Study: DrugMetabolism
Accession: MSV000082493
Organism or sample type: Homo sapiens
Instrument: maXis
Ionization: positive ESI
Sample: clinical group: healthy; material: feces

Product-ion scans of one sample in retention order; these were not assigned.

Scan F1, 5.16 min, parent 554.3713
         m/z        Abund
    157.1003            2
    161.1358            2
    177.1073            3
    265.1695            2
    327.2022            2
    356.1861            2
    495.2798            2
    551.2646            9
    551.3328            3
    551.6272            5
    552.2626            4
    552.3630            4
    552.4116            2
    554.3711          100

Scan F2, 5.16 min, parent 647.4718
         m/z        Abund
    151.1161            4
    187.1038            5
    311.2013            4
    337.1050           77
    338.1138            8
    348.1067            6
    391.2913            4
    395.3663            3
    630.2581            4
    644.0114            4
    644.8928            5
    645.7247            4
    645.9229            3
    647.4722          100

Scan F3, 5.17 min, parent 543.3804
         m/z        Abund
    101.0924           20
    117.0886           43
    175.1281           50
    186.1242          100
    215.1417           23
    233.1718           21
    244.1707           15
    291.2170           14
    337.1047           20
    429.2793           13
    505.3365           23
    523.4402           15
    524.4376           20
    543.3838           19

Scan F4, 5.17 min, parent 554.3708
         m/z        Abund
    117.0868            2
    133.0813            4
    177.1246            2
    298.1751            3
    298.3379            2
    389.2525            2
    504.5120            2
    551.2581            3
    551.3325            3
    551.6558            8
    552.2339            3
    552.2681            6
    552.4099            4
    554.3713          100

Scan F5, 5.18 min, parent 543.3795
         m/z        Abund
     81.0266           48
    117.0876           74
    133.0834           37
    157.1002           54
    175.1315          100
    186.1241           44
    215.1482           44
    233.1758           31
    244.1656           49
    273.1870           44
    337.1040           34
    447.2827           44
    523.4225           46
    543.3806           42

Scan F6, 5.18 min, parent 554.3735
         m/z        Abund
    157.1183            3
    177.1249            3
    217.0714            2
    310.1110            2
    331.1457            2
    369.1539            2
    381.1185            2
    505.1473            2
    537.2948            2
    537.3668            2
    537.4257            2
    551.3174            5
    551.6295            4
    554.3718          100

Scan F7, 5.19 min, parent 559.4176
         m/z        Abund
     89.0547            2
    115.0756            2
    203.0915            4
    240.1722            3
    255.1510            2
    299.0070            2
    536.6332            3
    539.4387            3
    548.9568            3
    556.3297            4
    557.3004            3
    557.3474            3
    557.4122            5
    559.4152          100

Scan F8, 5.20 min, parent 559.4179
         m/z        Abund
    147.0785            3
    183.1004            3
    233.0780            3
    242.8950            4
    382.3543            3
    386.3239            4
    398.2729            3
    435.0975            3
    496.0544            3
    531.3545            3
    556.3485            3
    557.3298            4
    557.3703            5
    559.4179          100

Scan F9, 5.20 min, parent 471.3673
         m/z        Abund
    187.1543            4
    214.1806            4
    217.9700            4
    239.0835            4
    263.1748            3
    423.3258            5
    435.3498            4
    451.3805            6
    452.3158            4
    455.2942            6
    468.2965            4
    469.2547            4
    469.3386            5
    471.3673          100

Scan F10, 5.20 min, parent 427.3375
         m/z        Abund
    121.0679            8
    141.1667            5
    145.0883            5
    165.0565            5
    199.1104            7
    217.1595            5
    233.2299            9
    245.0891            6
    259.2039            7
    267.1600            5
    383.3464            9
    425.2266           11
    425.3275            9
    427.3346          100

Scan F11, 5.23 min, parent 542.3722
         m/z        Abund
    115.0683           70
    133.0934           46
    175.1095           35
    185.1151          100
    197.1199           49
    199.1482           35
    243.1613           41
    264.2088           35
    289.1995           47
    325.2190           37
    387.2343           51
    424.3212           48
    517.1736           52
    539.3712           51

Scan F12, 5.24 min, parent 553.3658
         m/z        Abund
    131.0464          100
    185.1137            9
    227.1397            7
    301.2186            7
    335.1946            8
    371.1100            8
    428.7824            7
    498.3344            6
    550.3785           21
    550.6382           37
    551.3165           14
    551.4013           10
    551.6279           27
    553.3666           69

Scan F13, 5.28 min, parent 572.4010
         m/z        Abund
    117.0900           33
    157.1053           34
    175.1310           34
    186.1211          100
    215.1436           32
    255.1575           11
    291.2215           20
    302.2153           13
    371.2430           10
    389.2559           13
    487.3293           11
    506.3285           11
    563.3735           21
    569.8611           16

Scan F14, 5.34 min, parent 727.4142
         m/z        Abund
    149.0526           10
    173.1268            8
    201.1317            9
    355.7244            9
    449.8026            8
    493.2868            8
    548.4272           11
    562.4303            8
    575.4164            8
    667.4004           18
    686.0269            8
    724.4484            8
    725.4161           14
    727.4166          100

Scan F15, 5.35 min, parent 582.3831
         m/z        Abund
    153.0609            7
    210.0911            6
    233.0817            6
    237.0502           10
    263.0013           10
    302.2113            6
    319.0558            9
    345.1269            6
    345.7126           10
    423.2038            7
    572.2469            6
    578.6797            6
    580.4146           10
    582.3813          100

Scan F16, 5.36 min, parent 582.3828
         m/z        Abund
    183.0185            4
    283.1584            5
    375.2334            5
    409.2679            4
    409.3539            4
    489.5822            6
    501.3666            5
    509.3227            4
    553.8549            6
    576.1423            6
    580.3537            8
    580.4758            5
    580.6735           10
    582.3840          100

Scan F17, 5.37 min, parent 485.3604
         m/z        Abund
    131.0137            2
    219.1840            3
    291.3024            2
    359.2382            2
    443.2844            2
    443.3164            2
    448.3887            2
    451.3116            2
    466.3873            5
    467.3832            4
    468.3901            2
    483.3124            2
    483.3768            6
    485.3599          100

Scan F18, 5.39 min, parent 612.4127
         m/z        Abund
     80.9435            2
    117.0889            2
    156.0867            2
    191.0529            4
    195.0694            3
    383.3611            5
    393.3548            5
    411.3573            7
    538.2538            3
    609.3701            5
    609.4192            5
    609.8455            6
    610.3412            3
    612.4144          100

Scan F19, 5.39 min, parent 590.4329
         m/z        Abund
     99.0812           10
    101.0931            9
    117.0875           74
    135.0999           15
    157.1204           12
    175.1340          100
    204.1527           19
    233.1742           32
    332.2614           10
    411.3661           10
    458.3294           10
    567.6071           12
    587.3210           25
    588.3498           17

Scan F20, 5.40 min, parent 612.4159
         m/z        Abund
     81.0251            2
    157.1017            2
    215.1491            3
    233.1834            3
    323.2724            3
    411.3614            2
    425.3204            2
    429.3745            2
    609.3407            3
    609.4283            2
    609.8551            5
    609.9396            4
    610.4432            2
    612.4122          100

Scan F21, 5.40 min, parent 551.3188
         m/z        Abund
    139.1036            7
    177.1153            8
    193.0994            6
    219.1810            6
    266.1494            7
    350.1903            7
    449.2635           11
    451.3464           11
    463.3288            7
    540.3297            7
    549.2997           19
    549.3580           15
    549.6167            7
    551.3179          100

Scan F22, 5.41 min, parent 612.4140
         m/z        Abund
    108.0858            1
    117.0873            1
    186.1248            2
    273.1836            2
    283.2655            2
    389.2528            2
    441.3384            1
    505.3330            1
    538.2795            1
    573.3552            1
    609.3288            2
    609.8235            2
    610.3527            2
    612.4120          100

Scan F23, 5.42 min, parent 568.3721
         m/z        Abund
     87.0411           12
    115.0735            9
    348.2545            5
    375.1933            5
    394.3676            6
    401.3026            5
    516.4265            6
    536.8314            5
    547.3127            5
    549.4280            6
    562.8393            6
    565.5686           13
    566.5594            5
    568.3696          100

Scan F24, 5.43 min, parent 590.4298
         m/z        Abund
     87.0406           17
     99.0792           18
    108.0824           57
    117.0867           68
    137.1047           37
    157.1193           38
    166.1226           34
    175.1299          100
    195.1483           24
    204.1554           32
    224.1636           21
    233.1712           29
    587.4200           85
    588.4188           50

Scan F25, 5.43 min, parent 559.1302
         m/z        Abund
    139.0667            2
    173.1126            3
    199.0594            2
    207.0976            2
    224.0622            4
    227.1603            3
    249.1541            4
    279.2009            3
    298.1385            2
    356.0655            2
    373.0876            2
    557.3586            2
    557.4145            3
    559.1314          100

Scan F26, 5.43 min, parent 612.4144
         m/z        Abund
    283.2626            2
    292.2325            2
    295.2291            2
    313.1534            2
    412.3612            2
    421.3483            2
    529.7760            2
    563.3739            2
    564.3958            2
    609.3411            3
    609.3973            2
    610.3559            3
    610.4381            2
    612.4140          100

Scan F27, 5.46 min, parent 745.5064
         m/z        Abund
    157.0928            2
    173.1248            1
    178.0939            2
    225.1067            2
    230.1452            2
    300.0461            1
    311.2837            1
    463.2480            2
    464.2627            1
    682.8793            2
    714.6503            2
    743.4495            2
    743.4894            3
    745.5062          100

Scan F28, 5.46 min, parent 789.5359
         m/z        Abund
    115.0775            6
    267.1205            6
    312.2896            6
    319.2316            6
    337.1078           14
    351.2826            9
    641.6204            6
    728.4860            6
    731.5185            7
    744.2116            6
    782.4738            6
    787.5672            7
    787.7237            9
    789.5341          100

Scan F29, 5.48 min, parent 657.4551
         m/z        Abund
    149.0569            1
    209.1311            1
    221.1278            1
    319.2146            1
    337.1042            1
    420.2464            1
    443.2848            1
    519.2636            1
    533.2175            1
    560.5175            1
    611.9205            1
    654.4634            1
    655.4422            1
    657.4545          100

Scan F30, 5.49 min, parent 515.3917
         m/z        Abund
     76.0699            1
    142.0039            1
    149.0891            1
    176.1236            1
    234.0933            1
    309.1901            1
    359.1896            2
    363.1712            1
    364.1880            2
    425.2464            1
    453.0194            1
    462.3181            1
    513.3458            3
    515.3918          100
